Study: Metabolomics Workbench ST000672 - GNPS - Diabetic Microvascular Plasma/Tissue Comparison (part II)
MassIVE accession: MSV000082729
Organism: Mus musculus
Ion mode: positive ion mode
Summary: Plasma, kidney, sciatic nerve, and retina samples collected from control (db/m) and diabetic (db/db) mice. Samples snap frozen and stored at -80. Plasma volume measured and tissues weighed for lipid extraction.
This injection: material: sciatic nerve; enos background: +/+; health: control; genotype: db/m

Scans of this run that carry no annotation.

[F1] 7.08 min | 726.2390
#m/e	height
107.0841	3.8
135.1162	4.5
163.1451	4.5
294.3156	7.9
307.2954	10.0
308.2926	5.6
335.2567	100.0
337.2717	29.6
339.2890	75.4
363.2884	19.2
364.2603	4.5
388.2603	54.0
390.2783	21.0
392.2903	75.9
458.2697	12.7
462.2951	7.1
585.5223	88.1
708.5239	8.1
708.5476	5.2

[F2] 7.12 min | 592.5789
#m/e	height
247.2386	1.4
252.2693	21.2
264.2681	100.0
282.2786	14.1
310.3110	1.7
328.3260	4.3
562.5544	24.2
574.4838	1.9
574.5052	2.2
574.5527	77.8
590.6678	2.6

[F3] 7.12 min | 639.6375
#m/e	height
88.1141	49.0
123.1202	1.3
261.1240	5.8
264.2660	20.4
339.2883	2.2
534.5330	39.5
552.5314	11.2
604.5287	23.5
621.6000	8.9
639.6344	100.0

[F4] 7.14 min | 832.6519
#m/e	height
184.0727	15.1
647.5981	15.8
652.6070	1.1
745.5918	3.1
774.5980	100.0
814.6531	2.9
832.6487	44.8

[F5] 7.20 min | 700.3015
#m/e	height
311.2594	100.0
313.2823	42.3
339.2893	37.1
364.2722	28.5
388.2563	14.7
390.2674	66.3
390.2839	47.2
559.5268	86.5

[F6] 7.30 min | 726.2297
#m/e	height
307.2217	12.6
339.2683	19.1
339.2895	100.0
388.2606	95.2
390.2628	15.8
390.2836	20.5
392.3092	4.7
446.2888	15.2
462.2696	20.6
585.5095	56.0
585.5354	18.4

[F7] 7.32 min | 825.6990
#m/e	height
262.2533	2.4
263.2570	1.2
264.2694	7.4
265.2725	4.6
615.5894	4.4
626.5841	4.4
627.5888	29.1
628.6000	1.2
629.6063	3.6
644.5969	5.4
645.5985	32.4
663.6088	3.2
790.6546	1.5
806.6477	1.3
807.6512	100.0
808.6627	1.2

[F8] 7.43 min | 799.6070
#m/e	height
125.0012	1.6
184.0734	70.7
262.2535	15.1
263.2566	6.1
357.3520	1.5
444.2880	7.7
584.5795	4.5
589.5740	3.6
600.5669	5.0
601.5729	27.1
602.5850	15.7
603.5882	3.2
618.5797	7.7
619.5854	38.2
620.5985	2.9
627.5215	1.5
637.5961	4.6
658.5790	8.5
764.6328	50.9
781.6353	100.0
782.6477	30.5
788.6163	14.9
789.6096	2.3

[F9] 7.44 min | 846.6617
#m/e	height
184.0735	5.3
352.2857	1.2
661.6104	100.0
705.5823	1.6
788.6145	42.7

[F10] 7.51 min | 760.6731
#m/e	height
125.0001	3.1
184.0732	100.0
185.0764	2.3
313.2735	14.8
339.2885	8.7
563.5384	36.2
578.5865	2.6
579.5869	6.2
580.5915	19.1
581.5483	23.5
596.5969	3.7
597.5991	9.8
598.6022	28.8
605.5482	8.5
619.5644	3.7
758.1647	5.1

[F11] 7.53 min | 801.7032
#m/e	height
184.0734	12.8
185.0762	3.2
186.0781	1.1
264.2686	6.6
265.2720	4.4
282.2792	2.7
283.2826	1.6
356.3522	1.9
357.3548	1.7
591.5903	3.0
602.5842	3.7
603.5883	20.1
604.6021	1.4
605.6033	2.1
620.5957	15.7
621.5989	79.9
622.6117	2.5
638.6060	18.4
639.6091	100.0
783.6510	55.4
784.6643	2.8

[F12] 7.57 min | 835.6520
#m/e	height
184.0728	1.7
262.2513	0.9
264.2678	1.5
265.2730	0.9
630.6130	0.5
637.6106	2.4
652.5955	9.4
654.6129	0.7
655.6190	7.6
673.6312	1.0
776.5879	18.6
777.6129	0.9
817.6692	19.9
835.6591	100.0

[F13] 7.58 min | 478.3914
#m/e	height
88.1138	100.0
327.2347	3.5
337.2770	14.3
395.2371	11.6

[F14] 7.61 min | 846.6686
#m/e	height
184.0728	12.2
649.6296	2.6
661.6095	95.2
666.6317	1.4
667.6390	7.9
788.6107	100.0
811.6647	1.3
829.6882	8.0

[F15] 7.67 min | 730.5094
#m/e	height
121.1020	2.0
135.1172	2.5
149.1325	1.6
247.2421	2.6
265.2528	4.5
289.2892	1.5
294.3158	10.3
307.2993	11.1
308.2944	3.0
312.3259	1.4
338.2144	1.7
339.2885	100.0
367.3196	2.2
392.2908	95.4
448.3178	1.7
462.2967	14.5
466.3281	4.3
571.5433	2.3
589.5526	55.7
712.5605	9.4
728.2404	3.3

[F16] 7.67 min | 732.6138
#m/e	height
121.1020	1.3
135.1169	1.6
184.0729	3.7
247.2420	1.1
248.2444	1.2
265.2518	1.8
266.2564	2.2
294.3149	3.6
295.3192	4.7
296.3227	2.1
307.2985	4.4
308.3016	6.0
309.3028	3.9
339.2891	66.2
340.2927	100.0
341.2957	65.0
392.2918	36.0
393.2951	56.9
394.2982	35.8
462.2991	2.9
463.3007	6.8
464.3005	6.2
467.3305	2.1
468.3354	1.7
573.5483	1.8
589.5508	5.5
590.5560	8.7
591.5605	58.7
714.5663	9.3
730.2421	3.2

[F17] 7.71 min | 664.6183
#m/e	height
252.2688	4.2
264.2691	29.0
280.2693	1.5
282.2764	5.4
382.3671	1.3
496.2635	2.2
552.3287	3.1
608.3962	2.1
616.5739	3.3
616.6052	7.7
628.6004	21.4
628.6458	1.1
646.6042	100.0
664.6183	17.3

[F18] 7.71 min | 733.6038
#m/e	height
184.0709	2.1
248.2475	2.0
294.3135	4.1
295.3167	5.0
296.3213	3.6
307.2962	2.8
308.3024	6.2
309.3055	5.2
310.3028	2.1
339.2872	49.0
340.2915	100.0
341.2945	96.3
342.2990	44.8
392.2921	21.3
393.2947	51.2
394.2971	55.2
395.2999	23.7
462.3018	2.0
463.2946	5.1
464.3037	7.4
465.3049	4.1
467.3360	2.0
468.3340	2.5
590.5555	13.5
591.5599	11.4
592.5620	57.5
715.5706	10.7
731.2378	2.0

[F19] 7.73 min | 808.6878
#m/e	height
252.2684	5.2
262.2497	3.7
264.2679	42.2
282.2789	4.0
616.6028	12.9
628.6019	100.0
630.6158	14.7
646.6065	37.4
667.5905	5.0
790.6508	9.0
806.0619	2.4
806.0934	2.1

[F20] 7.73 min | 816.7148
#m/e	height
124.9995	3.0
184.0732	100.0
185.0760	41.1
186.0776	27.5
187.0804	3.8
798.6802	7.6
814.0778	3.3

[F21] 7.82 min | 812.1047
#m/e	height
252.2685	2.7
253.2716	1.5
264.2687	29.8
265.2719	20.1
282.2790	3.3
283.2823	2.1
601.6091	3.0
612.6031	3.6
613.6086	20.9
614.6155	1.6
615.6234	4.0
630.6147	10.5
631.6183	59.4
632.6212	3.7
648.6244	1.1
649.6295	7.4
793.6689	100.0
794.6718	11.1

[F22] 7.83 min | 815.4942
#m/e	height
86.0979	1.6
125.0002	3.6
184.0734	100.0
185.0763	36.4
186.0780	13.6
635.6165	2.3
797.6740	17.7
813.0837	7.4

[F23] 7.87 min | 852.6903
#m/e	height
184.0720	47.3
262.2525	4.3
264.2676	6.9
612.5965	4.3
630.6139	6.7
642.6231	5.5
654.6157	21.6
672.6247	32.9
690.6338	3.9
711.6161	7.9
792.6605	2.3
793.5673	6.5
813.6815	4.8
834.6733	100.0

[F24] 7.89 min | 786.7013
#m/e	height
184.0722	13.5
264.2687	10.5
265.2717	10.5
266.2780	5.5
282.2774	1.2
283.2809	1.4
284.2930	4.9
302.3051	1.8
339.2885	2.3
340.3546	3.3
586.5911	1.6
587.5914	3.1
588.5963	13.0
590.6117	1.4
604.5997	3.9
605.6052	10.2
606.6135	87.4
622.6381	1.2
624.6259	100.0
645.5770	2.4
766.6594	1.7
767.6576	1.7
768.6589	99.6

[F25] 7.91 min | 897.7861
#m/e	height
88.1131	3.6
184.0753	5.9
207.9971	4.9
209.0008	0.8
262.2523	1.7
264.2672	5.1
425.3961	1.1
612.6069	7.0
616.5994	2.4
618.6130	0.8
630.6168	16.6
634.6201	0.8
648.6255	1.0
648.6356	1.7
690.6331	3.7
690.6629	1.5
711.6041	1.3
711.6385	2.1
712.6309	11.5
792.6694	47.1
795.6919	0.7
796.6510	8.5
796.6909	0.9
810.6186	1.5
810.6791	27.5
810.7227	1.3
814.6904	0.9
821.7173	0.8
837.5026	0.7
837.6489	2.7
837.7068	1.6
838.6160	0.9
839.6145	1.9
839.6440	1.3
839.6954	30.5
897.7794	100.0

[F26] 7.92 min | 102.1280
#m/e	height
57.0715	1.2
58.0690	2.8
59.8977	0.7
60.0477	58.1
60.0845	26.0
74.0992	2.0
102.1294	100.0

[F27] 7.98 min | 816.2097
#m/e	height
86.0982	2.0
125.0002	5.4
184.0732	100.0
185.0756	8.3
797.6676	1.8
798.6752	1.8
814.0400	8.5

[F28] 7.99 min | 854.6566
#m/e	height
162.9559	0.6
184.0734	8.7
264.2686	1.4
284.2970	0.6
292.2969	1.2
310.3186	0.7
656.6280	5.8
671.5886	0.7
674.6396	21.9
692.6536	27.2
795.5115	2.1
795.5355	3.4
795.5793	1.1
819.6495	0.6
836.6948	13.4
837.6781	0.9
842.6616	1.2
851.9132	0.7
854.6600	100.0

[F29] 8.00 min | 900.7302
#m/e	height
184.0732	10.3
651.6492	2.1
715.6539	11.1
813.6804	3.3
817.6458	4.2
842.6569	100.0

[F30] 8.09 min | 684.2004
#m/e	height
73.0468	0.9
115.0019	0.5
147.0680	2.9
207.0300	3.9
221.0857	5.3
266.9986	2.7
281.0482	3.6
295.1013	2.4
324.9903	2.0
341.0130	17.4
355.0710	13.1
400.9758	0.6
400.9864	1.8
429.0896	24.5
429.1233	1.0
682.0186	1.2
684.1983	100.0

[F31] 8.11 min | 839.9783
#m/e	height
184.0723	97.3
264.2673	7.2
265.2690	5.1
292.2984	4.7
293.3060	4.3
634.5809	7.7
641.6414	12.8
656.5590	15.5
656.6216	3.5
658.6473	15.0
659.6461	97.6
676.6573	15.2
677.6579	100.0
780.5554	29.9
821.6964	90.6
837.0123	4.0

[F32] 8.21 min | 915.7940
#m/e	height
88.1135	4.7
184.0756	3.5
252.2699	1.2
264.2674	1.8
575.2679	1.2
630.6132	4.4
632.6202	2.7
633.6467	1.6
634.6277	1.1
648.6261	10.4
650.6488	2.1
666.6270	1.6
732.5887	3.1
794.6881	2.9
795.6867	3.6
796.5333	2.0
796.6807	1.8
810.6755	22.1
812.6629	2.2
813.6912	3.2
814.6521	1.7
815.6822	2.3
815.7070	1.4
816.6459	13.3
817.6323	1.4
828.6916	6.7
842.6087	1.1
842.6578	2.4
842.6859	2.4
855.5735	1.9
855.6183	4.0
856.5647	3.6
856.5977	2.1
857.6516	3.2
857.6777	4.5
915.7869	100.0

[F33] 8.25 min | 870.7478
#m/e	height
59.0633	8.1
184.0732	88.5
185.0760	21.9
186.0774	6.9
264.2681	11.7
614.6199	9.9
632.6312	40.2
650.6417	6.0
794.6821	100.0
812.6899	27.8
867.8984	5.1
867.9486	4.3

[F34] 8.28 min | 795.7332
#m/e	height
252.2680	10.8
253.2714	6.2
264.2679	96.0
265.2714	69.8
282.2785	11.0
283.2814	7.1
368.3867	5.6
369.3891	5.6
603.6226	12.6
614.6191	17.2
615.6232	100.0
616.6359	4.6
617.6382	30.2
632.6304	8.9
633.6337	52.4
793.1445	11.6

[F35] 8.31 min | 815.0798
#m/e	height
184.0734	8.6
252.2689	1.3
253.2723	1.1
264.2689	17.0
265.2717	16.5
266.2752	5.2
282.2793	1.6
283.2827	1.7
604.6264	1.6
614.6224	2.2
615.6266	4.0
616.6284	14.0
618.6429	2.0
632.6290	6.6
633.6344	12.9
634.6379	42.4
651.6473	1.4
652.6473	7.6
794.6823	2.7
796.6878	100.0
797.6928	2.5

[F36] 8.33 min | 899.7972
#m/e	height
88.1135	4.3
184.0722	1.0
264.2664	6.8
282.2759	0.6
601.5240	0.9
614.6232	6.7
616.6386	0.6
632.6296	22.9
650.6357	4.0
714.6494	1.4
794.6788	57.6
812.6867	40.0
816.6241	1.2
816.6561	0.8
816.6979	0.8
823.7015	0.7
841.7034	4.3
882.7659	1.3
899.7944	100.0

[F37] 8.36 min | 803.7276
#m/e	height
184.0736	13.6
661.6100	7.6
662.6128	100.0
688.6300	1.6

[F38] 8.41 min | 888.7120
#m/e	height
184.0727	10.7
703.6524	8.5
830.6571	100.0
888.7040	32.4

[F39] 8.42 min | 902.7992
#m/e	height
184.0732	10.5
653.6588	1.1
662.6128	1.1
717.6713	7.6
815.6963	8.9
842.5837	1.6
844.6739	100.0

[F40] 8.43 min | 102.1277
#m/e	height
58.0687	4.6
59.9018	1.1
60.0485	75.6
60.0842	30.3
72.0827	1.0
74.0999	3.5
102.1297	100.0
